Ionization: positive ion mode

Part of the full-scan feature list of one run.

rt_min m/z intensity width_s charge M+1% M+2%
1.02 397.043 2.5e1 4 - - -
1.03 463.056 2.4e1 2 - - -
1.03 476.153 1.5e1 2 - - -
1.06 113.964 2.1e1 7 - - -
1.07 277.029 5.6e1 6 - - -
1.07 128.953 1.7e1 8 - - -
1.09 138.060 3.2e1 3 - - -
1.09 333.969 1.5e1 4 - - -
1.10 205.957 3.0e1 6 - - -
1.10 189.040 1.8e1 7 - - -
1.11 322.964 2.1e1 3 - - -
1.11 159.945 1.3e1 5 - - -
1.11 324.003 1.3e1 6 - - -
1.11 531.048 1.1e1 3 - - -
1.12 277.967 6.7e1 3 - - -
1.12 127.038 2.0e1 4 - - -
1.12 315.938 1.5e1 3 - - -
1.14 129.019 1.2e1 6 - - -
1.15 148.062 4.6e1 10 - - -
1.15 322.078 1.9e1 4 - - -
1.16 396.037 2.2e1 8 - - -
1.17 362.999 2.6e1 4 - - -
1.17 139.037 1.4e1 6 - - -
1.18 134.047 1.4e1 10 - - -
1.18 147.077 1.8e1 5 - - -
1.19 193.931 1.3e1 7 - - -
1.20 128.953 2.6e1 4 - - -
1.21 383.087 2.5e1 4 - - -
1.21 143.027 1.3e1 6 - - -
1.23 514.116 1.4e1 4 - - -
1.23 163.100 1.2e1 2 - - -
1.23 275.995 2.3e1 6 - - -
1.23 129.013 1.4e1 10 - - -
1.24 114.968 1.8e1 2 - - -
1.25 130.966 2.4e1 11 - - -
1.25 145.930 1.5e1 5 - - -
1.27 128.951 3.2e1 13 - - -
1.29 158.963 3.8e1 12 - - -
1.29 460.205 3.5e1 3 - - -
1.29 119.083 1.2e1 3 - - -
1.29 101.026 1.1e1 5 - - -
1.30 136.059 4.2e1 3 - - -
1.30 356.159 2.5e1 3 - - -
1.30 127.038 2.1e1 8 - - -
1.30 129.020 1.5e1 4 - - -
1.31 161.090 5.0e1 3 - - -
1.31 157.011 2.1e1 5 - - -
1.31 147.075 1.2e1 5 - - -
1.32 143.033 2.5e1 6 - - -
1.32 189.039 2.3e1 7 - - -
1.33 124.040 2.7e1 4 - - -
1.34 242.992 5.3e1 4 - - -
1.34 169.012 3.6e1 7 - - -
1.34 275.988 1.9e1 6 - - -
1.34 227.011 1.2e1 4 - - -
1.34 150.053 2.4e1 3 - - -
1.35 113.024 1.9e1 4 - - -
1.35 114.975 1.2e1 9 - - -
1.37 130.054 1.9e1 3 - - -
1.37 113.019 1.2e1 4 - - -
1.38 130.966 2.7e1 9 - - -
1.38 157.020 2.1e1 3 - - -
1.40 191.019 1.7e1 3 - - -
1.40 322.086 2.0e1 7 - - -
1.40 396.023 1.5e1 6 - - -
1.40 152.056 1.5e1 6 - - -
1.43 104.054 3.6e1 5 - - -
1.45 130.963 2.2e1 5 - - -
1.46 141.960 5.5e1 21 - - -
1.46 158.962 4.3e1 7 - - -
1.46 664.106 1.3e1 3 - - -
1.47 130.050 1.6e1 5 - - -
1.48 123.006 1.5e1 4 - - -
1.49 405.984 5.9e1 5 - - -
1.49 222.056 5.0e1 4 - - -
1.49 113.024 4.8e1 4 - - -
1.49 450.979 4.7e1 4 - - -
1.49 143.036 4.3e1 4 - - -
1.49 125.023 3.8e1 4 - - -
1.49 419.958 1.5e1 6 - - -
1.50 157.011 6.5e1 6 - - -
1.50 442.972 3.8e1 3 - - -
1.50 148.060 2.1e1 5 - - -
1.50 244.990 1.6e1 3 - - -
1.51 175.022 4.2e1 4 - - -
1.51 189.125 3.8e1 3 - - -
1.51 682.919 2.7e1 3 - - -
1.51 289.977 1.8e1 5 - - -
1.51 116.070 1.6e1 3 - - -
1.51 193.037 1.6e1 4 - - -
1.51 111.008 6.9e1 4 - - -
1.51 409.013 2.7e1 5 - - -
1.51 322.003 2.3e1 3 - - -
1.51 366.991 1.5e1 4 - - -
1.52 230.993 4.9e1 3 - - -
1.52 263.960 4.2e1 4 - - -
1.52 439.994 3.9e1 5 - - -
1.53 229.156 5.2e1 4 - - -
1.53 291.956 3.4e1 4 - - -
1.53 187.102 3.3e1 3 - - -
1.53 343.914 1.5e1 2 - - -
1.54 337.595 3.0e1 4 - - -
1.55 130.045 2.4e1 4 - - -
1.56 261.061 1.3e1 7 - - -
1.58 332.129 1.2e1 4 - - -
1.59 129.021 2.9e1 5 - - -
1.59 114.971 1.4e1 6 - - -
1.61 113.965 3.6e1 17 - - -
1.61 153.040 1.9e1 5 - - -
1.62 130.050 4.3e1 7 - - -
1.62 163.094 1.1e1 5 - - -
1.62 130.966 3.3e1 11 - - -
1.62 117.939 1.7e1 4 - - -
1.67 292.135 1.8e1 2 - - -
1.67 158.962 5.9e1 11 - - -
1.69 128.952 3.7e1 14 - - -
1.69 143.958 2.8e1 12 - - -
1.70 246.144 1.4e1 5 - - -
1.72 139.002 1.7e1 8 - - -
1.73 130.968 3.8e1 16 - - -
1.75 117.935 2.4e1 7 - - -
1.75 229.154 1.8e1 4 - - -
1.76 135.947 1.2e1 5 - - -
1.78 114.973 1.5e1 6 - - -
1.80 644.167 3.5e1 4 - - -
1.80 385.088 3.4e1 3 - - -
1.80 538.129 3.0e1 4 - - -
1.80 645.162 2.6e1 3 - - -
1.80 186.962 2.1e1 5 - - -
1.80 278.563 1.4e1 3 - - -
1.81 613.146 2.8e1 3 - - -
1.81 323.583 2.2e1 4 - - -
1.82 139.006 1.4e1 2 - - -
1.83 130.964 4.6e1 5 - - -
1.85 229.154 5.5e1 5 - - -
1.85 205.038 5.0e1 5 - - -
1.87 205.033 3.9e1 5 - - -
1.88 166.062 6.6e1 4 - - -
1.88 666.072 6.6e1 3 - - -
1.88 130.050 5.7e1 3 - - -
1.88 119.049 5.6e1 3 - - -
1.88 298.564 4.4e1 2 - - -
1.88 275.560 3.1e1 4 - - -
1.89 152.056 6.5e1 3 - - -
1.89 217.953 4.1e1 4 - - -
1.89 219.131 3.8e1 4 - - -
1.89 538.123 3.8e1 4 - - -
1.89 328.150 1.4e1 2 - - -
1.92 170.043 7.0e1 5 - - -
1.92 189.122 4.2e1 2 - - -
1.92 159.027 2.2e1 7 - - -
1.93 142.054 3.7e1 3 - - -
1.93 169.012 3.3e1 4 - - -
1.94 113.964 3.7e1 3 - - -
1.96 133.107 6.7e1 4 - - -
1.97 133.103 5.4e1 5 - - -
1.98 229.157 3.6e1 5 - - -
1.99 121.068 2.7e1 3 - - -
2.00 145.931 2.2e1 4 - - -
2.01 113.966 4.7e1 6 - - -
2.02 128.952 4.3e1 3 1 12 -
2.03 116.072 2.8e1 5 - - -
2.06 348.066 1.3e1 3 - - -
2.08 145.927 2.7e1 5 - - -
2.09 112.955 1.2e1 6 - - -
2.09 114.077 1.1e1 3 - - -
2.11 186.961 2.8e1 3 - - -
2.12 316.144 1.9e1 4 - - -
2.12 201.119 1.3e1 3 - - -
2.14 241.159 1.8e1 3 - - -
2.15 128.954 6.9e1 7 - - -
2.16 203.138 2.4e1 3 - - -
2.18 141.956 5.9e1 2 - - -
2.18 478.094 1.5e1 4 - - -
2.20 100.508 1.2e1 11 - - -
2.22 150.054 2.9e1 4 - - -
2.23 241.880 1.3e1 6 - - -
2.24 269.114 2.6e1 3 - - -
2.25 114.973 1.8e1 13 - - -
2.25 158.000 1.3e1 7 - - -
2.27 203.136 5.1e1 3 - - -
2.30 111.983 1.2e1 7 - - -
2.32 189.126 5.1e1 3 - - -
2.33 388.208 2.3e1 3 - - -
2.36 215.133 1.8e1 3 - - -
2.36 159.964 1.4e1 7 - - -
2.37 186.957 3.6e1 4 - - -
2.38 111.017 2.6e1 4 - - -
2.38 145.932 2.4e1 6 - - -
2.41 128.952 6.1e1 17 - - -
2.44 143.068 1.9e1 3 - - -
2.44 112.961 1.4e1 3 - - -
2.44 143.965 1.1e1 5 - - -
2.45 111.982 1.7e1 7 - - -
2.45 166.085 1.3e1 3 - - -
2.45 138.054 1.3e1 3 - - -
2.45 241.883 1.3e1 5 - - -
2.46 111.019 2.5e1 29 - - -
2.49 186.954 3.4e1 9 - - -
2.49 145.933 2.3e1 7 - - -
2.52 219.966 4.9e1 3 - - -
2.55 103.054 5.6e1 3 - - -
2.55 107.051 2.4e1 2 - - -
2.56 745.364 1.7e1 3 - - -
2.60 311.127 3.3e1 3 - - -
2.60 434.156 2.0e1 4 - - -
2.60 348.174 1.8e1 4 - - -
2.60 338.101 1.2e1 3 - - -
2.61 141.958 5.2e1 9 - - -
2.65 203.140 6.8e1 3 - - -
2.65 370.001 5.2e1 4 - - -
2.65 308.093 3.1e1 4 - - -
2.65 155.033 3.1e1 3 - - -
2.65 371.001 2.5e1 3 - - -
2.66 112.963 1.4e1 3 - - -
2.66 186.956 4.5e1 6 - - -
2.66 111.018 2.4e1 10 - - -
2.67 382.168 2.0e1 4 - - -
2.68 111.984 1.7e1 9 - - -
2.68 114.966 1.3e1 4 - - -
2.69 143.958 1.8e1 7 - - -
2.70 145.935 2.0e1 4 - - -
2.71 308.088 4.6e1 4 - - -
2.72 115.959 1.4e1 3 - - -
2.74 158.004 1.5e1 10 - - -
2.74 201.119 1.4e1 5 - - -
2.75 145.929 2.0e1 2 - - -
2.77 404.149 6.7e1 6 - - -
2.77 117.933 1.2e1 6 - - -
2.78 308.086 4.4e1 2 - - -
2.78 158.083 2.2e1 5 - - -
2.78 143.951 1.2e1 3 - - -
2.79 330.994 5.3e1 2 - - -
2.81 112.013 1.4e1 13 - - -
2.84 132.101 2.4e1 4 - - -
2.85 132.108 2.2e1 6 - - -
2.86 231.969 3.0e1 3 - - -
2.87 141.958 5.5e1 21 - - -
2.88 189.127 2.5e1 4 - - -
2.89 231.169 3.2e1 5 - - -
2.89 111.020 2.3e1 7 - - -
2.90 235.143 3.1e1 4 - - -
2.90 360.212 2.9e1 5 - - -
2.92 247.127 2.1e1 3 - - -
2.93 115.965 2.2e1 8 - - -
2.93 573.094 1.2e1 4 - - -
2.94 135.103 3.9e1 3 - - -
2.94 229.153 2.1e1 5 - - -
2.94 112.013 1.2e1 6 - - -
2.96 332.218 2.3e1 4 - - -
2.97 169.977 1.5e1 15 - - -
2.97 117.932 1.4e1 5 - - -
2.98 145.928 1.9e1 7 - - -
2.99 111.021 2.4e1 3 - - -
3.02 186.957 3.8e1 5 - - -
3.02 171.991 1.3e1 3 - - -
3.05 115.962 1.9e1 6 - - -
3.06 113.964 6.9e1 98 - - -
3.07 128.953 6.1e1 10 - - -
3.10 114.969 1.5e1 5 - - -
3.10 117.934 1.1e1 3 - - -
3.11 141.959 5.5e1 6 - - -
3.12 229.153 6.2e1 8 - - -
3.12 157.079 2.4e1 3 - - -
3.13 135.098 1.3e1 3 - - -
3.14 114.974 1.4e1 4 - - -
3.15 158.002 1.3e1 8 - - -
3.16 459.210 1.5e1 4 - - -
3.17 112.956 1.4e1 9 - - -
3.18 111.984 2.0e1 12 - - -
3.18 159.962 1.1e1 6 - - -
3.20 186.957 3.9e1 15 - - -
3.20 146.061 3.8e1 3 - - -
3.20 159.093 2.5e1 4 - - -
3.20 261.140 2.1e1 3 - - -
3.20 130.061 1.4e1 5 - - -
3.21 307.174 5.7e1 3 - - -
3.22 483.046 3.8e1 4 - - -
3.23 249.068 2.5e1 5 - - -
3.23 231.062 1.2e1 3 - - -
3.24 787.184 2.4e1 3 - - -
3.25 237.122 3.8e1 2 - - -
3.25 166.085 1.4e1 3 - - -
3.26 141.960 5.0e1 9 - - -
3.26 117.933 1.2e1 5 - - -
3.28 145.933 2.0e1 9 - - -
3.29 145.925 1.3e1 4 - - -
3.30 338.096 2.5e1 3 - - -
3.30 112.016 1.4e1 8 - - -
3.31 374.221 2.0e1 2 - - -
3.31 156.963 1.1e1 9 - - -
3.32 114.073 1.6e1 7 - - -
3.33 143.957 1.1e1 2 - - -
3.34 261.139 4.8e1 2 - - -
3.35 227.167 1.3e1 3 - - -
3.36 111.983 2.5e1 8 - - -
3.37 111.018 3.6e1 39 - - -
3.38 186.958 4.7e1 17 - - -
3.38 158.003 1.3e1 3 - - -
3.39 114.090 2.4e1 3 - - -
3.39 581.151 1.3e1 5 - - -
3.41 599.165 3.1e1 5 - - -
3.41 568.118 1.5e1 5 - - -
3.43 112.960 1.8e1 3 - - -
3.43 110.017 1.3e1 3 - - -
3.44 128.951 6.7e1 93 - - -
3.45 149.951 1.4e1 5 - - -
3.45 147.048 1.1e1 5 - - -
3.48 158.003 1.4e1 6 - - -
3.48 110.019 1.5e1 3 - - -
3.48 143.959 1.2e1 6 - - -
3.49 159.964 1.5e1 8 - - -
3.50 145.926 2.6e1 4 - - -
3.50 111.985 2.2e1 3 - - -
3.51 115.966 1.7e1 4 - - -
3.51 117.934 1.4e1 5 - - -
3.52 114.972 1.7e1 15 - - -
3.53 112.016 1.7e1 10 - - -
3.54 334.040 4.8e1 4 - - -
3.54 111.020 3.4e1 12 - - -
3.55 163.095 3.1e1 3 - - -
3.59 436.183 3.3e1 4 - - -
3.59 143.960 1.6e1 6 - - -
3.60 634.055 6.3e1 4 - - -
3.61 680.065 4.4e1 3 - - -
3.61 1216.215 3.5e1 3 - - -
3.61 339.049 1.1e1 3 - - -
3.62 579.130 6.1e1 5 - - -
3.63 693.076 3.6e1 5 - - -
3.63 158.002 1.2e1 5 - - -
3.65 186.955 5.2e1 16 - - -
3.65 117.932 1.1e1 4 - - -
3.66 112.956 1.9e1 6 - - -
3.69 147.050 1.3e1 4 - - -
3.71 112.013 2.5e1 4 - - -
3.72 112.960 1.6e1 7 - - -
3.73 113.964 6.9e1 45 - - -
3.74 115.964 2.1e1 16 - - -
3.74 159.966 1.6e1 4 - - -
3.75 727.192 1.8e1 4 - - -
3.75 114.968 1.2e1 5 - - -
3.77 169.979 1.4e1 6 - - -
3.78 666.085 1.6e1 2 - - -
3.80 634.051 5.9e1 4 - - -
3.80 186.959 4.2e1 6 - - -
3.80 597.146 4.2e1 6 - - -
3.81 332.218 1.2e1 3 - - -
3.81 143.960 1.1e1 3 - - -
3.81 607.601 6.8e1 2 1 46 -
3.81 141.958 3.8e1 11 - - -
3.82 406.163 6.3e1 10 - - -
3.82 584.319 1.7e1 4 - - -
3.82 145.924 1.3e1 8 - - -
3.82 339.052 1.3e1 4 - - -
3.83 727.205 5.0e1 4 - - -
3.83 318.035 2.3e1 7 - - -
3.83 145.933 2.0e1 7 - - -
3.83 110.019 1.7e1 4 - - -
3.86 1214.198 6.1e1 6 1 107 -
3.86 581.717 2.6e1 3 - - -
3.86 609.590 1.6e1 2 - - -
3.86 564.137 4.6e1 6 - - -
3.86 318.029 2.4e1 4 - - -
3.86 1217.209 2.2e1 6 - - -
3.86 598.140 1.8e1 3 - - -
3.88 600.101 4.6e1 5 1 57 -
3.89 587.134 6.9e1 3 - - -
3.89 1130.316 2.4e1 2 - - -
3.92 615.143 5.1e1 5 - - -
3.92 1228.190 2.7e1 2 - - -
3.92 385.135 1.8e1 4 - - -
3.92 627.161 5.6e1 3 1 29 -
3.92 615.599 1.9e1 4 - - -
3.93 969.657 1.7e1 3 - - -
3.94 662.062 3.0e1 4 - - -
3.97 156.976 1.2e1 4 - - -
3.97 422.162 2.9e1 2 - - -
3.97 640.266 2.1e1 2 - - -
3.99 112.017 1.7e1 6 - - -
3.99 145.929 1.4e1 9 - - -
4.00 114.973 1.6e1 10 - - -
4.01 337.055 4.9e1 3 - - -
4.02 159.963 1.3e1 11 - - -
4.03 209.157 2.9e1 3 - - -
4.03 652.802 5.8e1 3 - - -
4.03 141.959 5.2e1 19 - - -
4.04 111.981 2.2e1 5 - - -
4.06 667.116 1.3e1 5 - - -
4.07 957.129 6.7e1 3 - - -
4.07 956.134 5.8e1 2 - - -
4.07 100.510 1.1e1 11 - - -
4.08 436.013 5.7e1 4 - - -
4.09 293.066 5.1e1 4 - - -
4.09 699.121 2.5e1 3 - - -
4.10 479.013 2.5e1 5 - - -
4.11 840.071 3.4e1 3 - - -
4.11 465.098 2.3e1 4 - - -
4.11 842.072 1.3e1 3 - - -
4.12 481.095 2.7e1 5 - - -
4.12 110.017 1.3e1 3 - - -
